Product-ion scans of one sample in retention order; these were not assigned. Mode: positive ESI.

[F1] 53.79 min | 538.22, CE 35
strong (>30%): 507.08
medium (5-30%): 521.20 374.17 466.25
weak (<5%): 373.05 363.17 511.17 342.09

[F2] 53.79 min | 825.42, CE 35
strong (>30%): 793.58 792.93 807.19 649.43 663.26 771.14 759.46
medium (5-30%): 808.37 420.15 781.28 559.09 671.80 662.22 507.43 383.20 645.18 765.25 748.38 789.01 581.71 317.86 738.81

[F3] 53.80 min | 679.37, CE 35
strong (>30%): 648.32 662.14 523.03
medium (5-30%): 630.18 644.28 647.56 503.90 509.25 612.36 457.31 458.13 490.99 412.22 504.55 616.38 418.86 634.34
weak (<5%): 620.28 250.29 635.89 439.60 462.38

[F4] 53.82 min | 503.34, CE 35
strong (>30%): 457.35 441.17 485.24 392.99
medium (5-30%): 486.13 444.41 429.94 439.29 395.37 433.34 471.85 335.20 460.29 327.16 377.27 503.29 342.09 459.12 475.73 341.24 266.24 431.38

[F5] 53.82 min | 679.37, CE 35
strong (>30%): 647.15 661.18 457.31
medium (5-30%): 503.05 629.21 522.21 615.22 439.28 643.19 485.05 464.26 508.10 490.12 633.29 441.26 456.70 617.44 660.22 597.08 411.34 423.17
weak (<5%): 521.57

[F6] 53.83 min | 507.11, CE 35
strong (>30%): 345.10

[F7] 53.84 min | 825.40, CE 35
strong (>30%): 793.37
medium (5-30%): 663.36 807.13 743.81 703.39 765.31 707.79 778.46 782.42
weak (<5%): 694.40 706.07 569.28 665.23 584.81 505.73 415.40 571.38 478.07 739.49 825.61 630.78 808.48

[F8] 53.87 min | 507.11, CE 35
strong (>30%): 345.07

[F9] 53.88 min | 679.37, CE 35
strong (>30%): 647.15 661.21 503.08 457.11
medium (5-30%): 522.10 629.11 615.25 643.19 439.22 660.47 633.27 508.10 490.08 464.19 423.23 646.45 603.39 492.39 411.11 597.34 485.32 502.38

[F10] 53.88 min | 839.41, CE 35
strong (>30%): 821.16 677.19 807.46
medium (5-30%): 601.12 645.23 795.37 663.25 554.60 390.80 627.50 579.33 641.57 519.44 464.33 675.34 402.05 693.35 659.40 811.31 796.11 351.25 455.35

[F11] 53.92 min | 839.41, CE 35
strong (>30%): 807.11 803.24 733.26 821.57 820.80 496.28 335.02 807.80 591.07
medium (5-30%): 644.99 661.44 676.72 664.24 627.03 458.10 497.29 573.33 781.56 563.53 756.69 753.49 336.89

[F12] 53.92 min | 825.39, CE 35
strong (>30%): 793.19
medium (5-30%): 600.31 584.55 371.03 663.15 781.15 671.33
weak (<5%): 518.41 706.12 619.32 541.58 807.23 775.25 692.42

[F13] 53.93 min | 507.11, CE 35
strong (>30%): 345.11

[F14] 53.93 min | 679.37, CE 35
strong (>30%): 647.21
medium (5-30%): 661.15 503.20 457.24 522.16 629.21 485.14 615.22 508.17 492.30 632.95 490.39 439.22 643.31 423.23 611.26 633.55
weak (<5%): 401.09 411.21 464.29 603.20 359.11

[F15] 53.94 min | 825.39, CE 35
strong (>30%): 794.34
medium (5-30%): 492.26 808.33 795.19 736.47
weak (<5%): 661.29 776.53 734.17 489.66 640.94 642.29 502.31 470.99 622.11 764.63

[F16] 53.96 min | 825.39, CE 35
strong (>30%): 793.22
medium (5-30%): 667.58 781.08 488.34 683.39 726.16 606.17 748.09 789.41
weak (<5%): 808.44 624.12 825.72 644.96 641.23 765.21 793.86 772.56 379.47 582.87

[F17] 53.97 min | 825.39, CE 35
strong (>30%): 794.37
medium (5-30%): 808.06 776.38 758.18 744.82 490.50 662.12 578.40 790.15
weak (<5%): 706.29 600.36 793.15 469.27 596.59 765.40 650.42 304.73 407.59 317.11 652.45 651.20 640.85

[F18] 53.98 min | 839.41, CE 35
strong (>30%): 807.21 821.26 561.23
medium (5-30%): 575.21 641.31 677.64 659.41 515.59 795.65 753.24 763.51 444.47 505.36 707.14 811.17 553.28 497.38 822.13 588.07 644.76 643.16 692.56

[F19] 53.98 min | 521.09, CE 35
strong (>30%): 345.08

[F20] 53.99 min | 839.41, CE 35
strong (>30%): 821.96 808.27 677.99
medium (5-30%): 790.69 763.90 615.13 660.10 789.97 726.33 732.53 812.42 644.22 677.21 302.31 678.64 654.75 736.11 639.14 701.67 539.52 352.05 463.46

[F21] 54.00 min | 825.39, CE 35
strong (>30%): 793.27 739.16
medium (5-30%): 790.53 775.68 645.55 373.57 792.26

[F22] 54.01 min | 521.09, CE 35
strong (>30%): 345.08

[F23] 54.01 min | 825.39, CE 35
strong (>30%): 794.34 793.21 808.41 732.74
medium (5-30%): 750.36 706.34 565.62 817.29 543.13 715.21 776.34 422.08 782.44 488.61 769.57 470.13 790.46 441.08 682.06 595.43 470.95 825.48

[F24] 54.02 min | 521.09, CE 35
strong (>30%): 346.06 345.09

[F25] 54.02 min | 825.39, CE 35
strong (>30%): 795.28 800.22 809.28
medium (5-30%): 479.43 670.40 568.49 665.23 719.83 679.09 649.42 345.07 791.11 435.47 745.83 565.34 385.41 735.20 664.25 330.34 610.00 579.32 443.16

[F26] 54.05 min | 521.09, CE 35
strong (>30%): 345.07

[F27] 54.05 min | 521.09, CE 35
strong (>30%): 346.04 345.09

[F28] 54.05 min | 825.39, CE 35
strong (>30%): 809.25 795.23 651.29 783.33 386.19 232.83 801.81 687.51
medium (5-30%): 649.23 374.02 519.91 461.36 766.05 532.27 480.38 647.39 751.46 441.21 249.13 633.34 664.96 481.09

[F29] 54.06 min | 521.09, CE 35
strong (>30%): 347.08 346.09 345.09

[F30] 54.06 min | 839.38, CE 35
strong (>30%): 281.05 807.57 677.17 789.27 343.16 662.50
medium (5-30%): 556.33 737.07 701.56 299.25 707.33 715.57 703.23 580.55 335.25 821.33 676.39 272.08 684.11 802.82 663.45 811.54

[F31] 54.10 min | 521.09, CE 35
strong (>30%): 346.07 345.08

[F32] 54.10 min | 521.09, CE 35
strong (>30%): 346.07 347.04 345.16

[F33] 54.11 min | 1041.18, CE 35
strong (>30%): 879.26 705.37 661.36 881.34 619.43 673.16
medium (5-30%): 888.92 865.20 659.29 687.25 839.30 805.32 979.39 878.53 797.36 525.34 630.96 447.46 477.41 852.28 603.62 704.31

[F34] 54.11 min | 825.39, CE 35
strong (>30%): 665.88 809.12 795.33 777.08 670.24
medium (5-30%): 759.66 810.13 792.30 791.31 759.02 733.39 495.13 651.18 566.99 438.14 521.76 738.87 704.70 467.16 765.60 751.13 306.96

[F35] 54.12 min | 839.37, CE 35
strong (>30%): 807.34 480.35 532.46 579.27
medium (5-30%): 290.46 823.08 686.21 663.42 627.03 823.92 676.83 518.18 771.30 402.21

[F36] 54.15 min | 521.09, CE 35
strong (>30%): 346.14 347.08 345.09

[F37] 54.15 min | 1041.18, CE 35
strong (>30%): 865.07 705.40 619.22 1040.78 789.50 701.55 835.46 543.23 861.20
medium (5-30%): 833.39 868.59 1011.16 793.24 689.43 659.28 673.25 877.99 863.52 617.31 998.21 1023.53 335.23

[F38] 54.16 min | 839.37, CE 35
strong (>30%): 708.56 803.62 663.27 378.99 705.47 360.15 821.61 627.36 576.86
medium (5-30%): 625.33

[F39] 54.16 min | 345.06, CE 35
strong (>30%): 330.05
medium (5-30%): 331.05

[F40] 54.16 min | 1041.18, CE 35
strong (>30%): 879.33 619.20 661.39 705.38
medium (5-30%): 880.74 1023.69 806.19 865.86 620.38 704.39 674.55 719.30 643.46 861.22 649.35 614.34 706.38 545.40 404.54 998.25 701.34 1011.81

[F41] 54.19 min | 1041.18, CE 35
strong (>30%): 619.34 705.42 1041.06 879.44 865.29 661.27 835.20 701.21 785.00 673.33 727.78 520.56 375.01
medium (5-30%): 832.76 893.58 659.39 571.11 864.50 672.09 1010.98 597.60 462.10

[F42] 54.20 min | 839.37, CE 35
strong (>30%): 684.51 677.12 752.56 745.84 807.49 663.25 821.48 643.22 587.32 579.23
medium (5-30%): 734.60 507.37 411.37

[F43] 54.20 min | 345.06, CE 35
strong (>30%): 330.01
medium (5-30%): 331.04

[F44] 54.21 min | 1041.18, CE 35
strong (>30%): 879.11 705.24 880.21 881.21 661.52 1023.70
medium (5-30%): 706.32 866.05 662.45 882.20 546.47 495.25 673.40 617.52 513.49 1030.37 620.34 702.09 559.29 860.95 759.68 596.30

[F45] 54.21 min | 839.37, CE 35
strong (>30%): 808.38 823.25 288.72 677.99 763.99 660.53 299.02 279.06 664.45
medium (5-30%): 807.00 643.54 839.56 744.51 575.07 776.11 701.62 821.00 325.47 592.18 821.83 341.38 722.35

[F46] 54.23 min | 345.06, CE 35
strong (>30%): 330.05
medium (5-30%): 331.02

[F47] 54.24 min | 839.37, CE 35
strong (>30%): 839.75 820.06 457.34 821.40 822.43 574.38 796.37
medium (5-30%): 683.16 808.38 637.25 310.46 289.21 660.40 403.32 676.25 799.75 592.57 348.30 664.12 823.33 677.32 506.29

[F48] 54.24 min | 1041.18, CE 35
strong (>30%): 705.26 619.39 879.76 878.94 880.38 967.46 866.04 863.24 543.22 674.29
medium (5-30%): 955.09 661.59 825.79 747.93 834.97 717.73 968.39 627.06 597.14 881.36 657.20 1023.15

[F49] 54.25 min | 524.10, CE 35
strong (>30%): 347.17 348.07 346.07 345.11
medium (5-30%): 492.19

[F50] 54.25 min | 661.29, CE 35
strong (>30%): 504.18
medium (5-30%): 629.17 460.24
weak (<5%): 506.29 472.21

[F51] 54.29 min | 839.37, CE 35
strong (>30%): 725.46 790.10 569.28 311.35 395.50 683.55 711.54 665.60 337.69 703.74 514.55 275.31
medium (5-30%): 663.68 687.43 274.24 808.90 808.21 430.54

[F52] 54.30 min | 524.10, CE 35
strong (>30%): 348.08 347.09 346.04 345.10
weak (<5%): 492.27

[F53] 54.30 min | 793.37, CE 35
strong (>30%): 717.23 775.20 457.23 774.53 760.15 743.37 742.20 761.17
medium (5-30%): 746.87 699.17 747.61 617.29 421.37 411.29 773.76 673.12 757.39 413.20 377.21 793.76 630.51 395.55

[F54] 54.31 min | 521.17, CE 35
strong (>30%): 345.07

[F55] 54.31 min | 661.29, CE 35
strong (>30%): 504.18
medium (5-30%): 629.22 460.27
weak (<5%): 506.28 472.14 643.22

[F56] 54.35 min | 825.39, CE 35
strong (>30%): 650.45 729.29 649.30 825.63 663.65 783.67
medium (5-30%): 581.04 789.34 311.25

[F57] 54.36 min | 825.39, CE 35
strong (>30%): 794.26 825.68 650.37 808.13 303.36 666.22 480.26 750.17 461.00
medium (5-30%): 586.81 565.50 669.25 664.50 728.56 618.19 663.56 325.19 538.18 793.35 482.68 701.12 776.42

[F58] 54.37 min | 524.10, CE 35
strong (>30%): 348.11 347.15 346.10 345.10
weak (<5%): 492.24

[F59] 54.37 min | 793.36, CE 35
strong (>30%): 775.15 717.14 774.35 761.21 760.09 457.29 439.28
medium (5-30%): 699.18 742.50 636.34 421.22 743.38 747.25 377.40 603.29 777.58 723.96 559.41 627.22 757.17 729.18 553.43

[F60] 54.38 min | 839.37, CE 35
strong (>30%): 665.29 824.18 777.37 809.28 823.30
medium (5-30%): 679.54 446.37 377.17 790.48 457.02 677.03 742.75 795.31 583.54
weak (<5%): 730.97 321.35

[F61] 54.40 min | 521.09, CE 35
strong (>30%): 345.05

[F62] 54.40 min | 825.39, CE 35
strong (>30%): 649.24 806.97 808.27 623.48 735.41 485.48 627.27 781.64 340.18 534.48 825.20
medium (5-30%): 271.03 663.27 605.66

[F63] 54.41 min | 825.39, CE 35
strong (>30%): 808.26 794.07 743.37 650.23
medium (5-30%): 740.28 809.82 776.17 585.49 424.04 578.17 455.11 772.71 741.65 576.31 462.33 528.27 589.18 782.71 691.53 392.42 393.38 337.46

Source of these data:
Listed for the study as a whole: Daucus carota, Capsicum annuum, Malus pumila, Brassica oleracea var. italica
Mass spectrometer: LTQ-FT (Thermo Fisher Scientific)
This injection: tissue: shoot; isolate: KDRI2022_SE62_KP013; organism: Spinacia oleracea
Study: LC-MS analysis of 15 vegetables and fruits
